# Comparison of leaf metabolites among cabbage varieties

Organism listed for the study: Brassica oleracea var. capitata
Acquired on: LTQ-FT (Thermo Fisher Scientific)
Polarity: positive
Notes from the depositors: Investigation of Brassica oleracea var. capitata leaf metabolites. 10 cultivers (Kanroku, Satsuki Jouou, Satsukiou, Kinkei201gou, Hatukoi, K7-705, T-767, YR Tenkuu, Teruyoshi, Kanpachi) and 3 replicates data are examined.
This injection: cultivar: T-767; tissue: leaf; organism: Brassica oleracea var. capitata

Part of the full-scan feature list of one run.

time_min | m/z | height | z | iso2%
38.30 | 382.029 | 2.6e4 | - | -
38.30 | 810.937 | 1.7e4 | - | -
38.33 | 1141.660 | 1.5e4 | - | -
38.37 | 381.035 | 3.4e4 | - | -
38.37 | 1118.646 | 2.1e4 | - | -
38.37 | 223.577 | 1.5e4 | - | -
38.37 | 610.211 | 1.2e4 | - | -
38.37 | 267.236 | 1.1e4 | - | -
38.37 | 1102.624 | 9.6e3 | - | -
38.37 | 1101.761 | 6.6e3 | - | -
38.40 | 541.615 | 1.8e4 | - | -
38.40 | 1120.659 | 8.2e3 | - | -
38.40 | 726.389 | 7.5e3 | - | -
38.43 | 308.000 | 2.0e4 | - | -
38.43 | 1495.778 | 1.8e4 | - | -
38.49 | 309.997 | 1.7e4 | - | -
38.49 | 327.271 | 1.1e4 | - | -
38.53 | 811.902 | 1.3e4 | - | -
38.53 | 463.130 | 1.3e4 | - | -
38.53 | 389.111 | 1.2e4 | - | -
38.53 | 235.185 | 7.0e3 | - | -
38.53 | 376.019 | 6.7e3 | - | -
38.53 | 493.116 | 6.6e3 | - | -
38.56 | 726.345 | 1.9e4 | - | -
38.56 | 540.604 | 1.8e4 | - | -
38.56 | 540.956 | 9.7e3 | - | -
38.59 | 249.206 | 2.2e4 | - | -
38.59 | 223.580 | 8.0e3 | - | -
38.62 | 381.035 | 3.2e4 | - | -
38.62 | 810.954 | 6.6e3 | - | -
38.66 | 382.029 | 2.5e4 | - | -
38.66 | 1118.764 | 8.9e3 | - | -
38.69 | 224.185 | 1.1e4 | - | -
38.69 | 611.264 | 8.0e3 | - | -
38.76 | 376.023 | 5.8e3 | - | -
38.79 | 480.156 | 1.5e4 | - | -
38.79 | 540.927 | 1.2e4 | - | -
38.79 | 811.441 | 7.2e3 | - | -
38.82 | 143.118 | 1.4e4 | - | -
38.82 | 1125.605 | 7.4e3 | - | -
